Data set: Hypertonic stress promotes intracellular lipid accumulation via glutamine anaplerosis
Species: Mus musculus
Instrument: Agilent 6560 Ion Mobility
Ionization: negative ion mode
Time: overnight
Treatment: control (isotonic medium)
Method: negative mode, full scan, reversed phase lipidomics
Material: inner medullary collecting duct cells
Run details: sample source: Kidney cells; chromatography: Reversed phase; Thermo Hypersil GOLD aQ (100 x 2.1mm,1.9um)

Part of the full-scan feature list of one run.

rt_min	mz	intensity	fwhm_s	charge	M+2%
14.96	953.0599	9.0e3	20	-	-
14.96	963.0628	9.0e3	30	-	-
14.96	925.0595	8.7e3	18	-	-
14.96	947.8447	8.7e3	5	-	-
14.96	931.0595	8.3e3	43	-	-
14.98	805.5782	2.4e4	5	-	-
14.98	1194.9233	1.2e4	49	-	-
14.98	425.0115	1.2e4	52	-	-
14.98	515.0236	1.2e4	26	-	-
14.98	623.0335	1.1e4	50	-	-
14.98	857.0531	1.1e4	62	-	-
14.98	785.0484	1.1e4	62	-	-
14.98	759.0433	1.1e4	60	-	-
14.98	285.0005	1.0e4	45	-	-
14.98	844.9472	9.6e3	4	-	-
14.98	305.0202	9.5e3	14	-	-
14.98	873.0543	9.3e3	50	-	-
14.98	937.0590	8.9e3	25	-	-
14.98	933.0596	8.6e3	37	-	-
14.98	945.0611	8.5e3	11	-	-
14.98	929.0595	8.4e3	28	-	-
14.98	949.0594	7.9e3	13	-	-
14.99	401.0096	1.5e4	43	-	-
14.99	381.0038	1.4e4	38	-	-
14.99	421.0132	1.3e4	46	-	-
14.99	481.0141	1.3e4	34	-	-
14.99	369.0081	1.2e4	8	-	-
14.99	343.0047	1.1e4	30	-	-
14.99	353.0071	1.1e4	26	-	-
14.99	375.0057	1.1e4	44	-	-
14.99	264.9909	1.0e4	20	-	-
14.99	833.0507	1.0e4	15	-	-
14.99	273.0090	1.0e4	17	-	-
14.99	847.0532	1.0e4	56	-	-
14.99	917.8200	9.7e3	33	-	-
14.99	224.9982	9.7e3	21	-	-
14.99	295.0014	9.7e3	18	-	-
14.99	315.0059	9.7e3	18	-	-
14.99	282.9982	9.6e3	18	-	-
14.99	327.0043	9.4e3	21	-	-
14.99	257.0034	9.1e3	21	-	-
14.99	180.9907	9.0e3	12	-	-
14.99	867.0553	8.9e3	43	-	-
14.99	302.9991	8.9e3	6	-	-
14.99	957.0616	8.6e3	14	-	-
14.99	943.0615	8.1e3	22	-	-
15.01	239.0594	1.9e4	6	-	-
15.01	165.0402	1.8e4	6	-	-
15.01	313.0783	1.4e4	5	-	-
15.01	247.0004	1.1e4	43	-	-
15.01	389.0093	1.1e4	24	-	-
15.01	192.9909	1.1e4	29	-	-
15.01	729.0449	1.1e4	18	-	-
15.01	585.0292	1.1e4	51	-	-
15.01	821.0500	9.8e3	45	-	-
15.01	875.0548	9.5e3	60	-	-
15.01	967.0641	8.6e3	17	-	-
15.03	936.6676	2.3e4	10	1	-
15.03	355.0117	1.5e4	47	-	-
15.03	395.0101	1.3e4	40	-	-
15.03	286.9998	1.3e4	33	-	-
15.03	493.0213	1.2e4	54	-	-
15.03	407.0111	1.2e4	36	-	-
15.03	403.0116	1.2e4	55	-	-
15.03	333.0085	1.2e4	47	-	-
15.03	297.0013	1.2e4	25	-	-
15.03	289.0068	1.2e4	48	-	-
15.03	337.0011	1.1e4	24	-	-
15.03	663.0347	1.0e4	58	-	-
15.03	229.1440	1.0e4	10	-	-
15.03	861.0544	9.5e3	34	-	-
15.03	919.0581	8.9e3	43	-	-
15.03	903.0556	8.8e3	19	-	-
15.03	981.0655	7.9e3	9	-	-
15.04	419.0145	1.2e4	63	-	-
15.04	304.9976	1.1e4	13	-	-
15.04	347.0057	8.7e3	7	-	-
15.06	325.0014	1.2e4	52	-	-
15.06	369.0034	1.2e4	10	-	-
15.06	305.0071	1.1e4	20	-	-
15.06	216.9914	8.3e3	6	-	-
15.08	805.5810	1.8e4	58	-	-
15.08	286.9943	1.1e4	13	-	-
15.08	292.9987	9.5e3	18	-	-
15.09	770.6060	2.1e4	14	1	-
15.09	413.0118	1.3e4	64	-	-
15.09	810.6009	9.6e3	8	-	-
15.11	1566.2373	2.2e4	10	1	49
15.11	808.6109	1.6e4	25	-	-
15.11	732.5881	8.3e3	7	-	-
15.13	1618.2711	2.2e4	7	1	54
15.13	676.6252	2.1e4	8	1	-
15.13	933.8267	7.8e3	13	-	-
15.14	624.5932	1.4e4	6	-	-
15.14	889.8264	1.4e4	138	1	-
15.16	691.6921	1.5e4	13	1	-
15.16	954.6381	1.4e4	17	1	-
15.18	874.6673	2.2e4	17	1	-
15.18	1634.2869	2.1e4	9	1	54
15.18	1660.2886	1.6e4	9	1	50
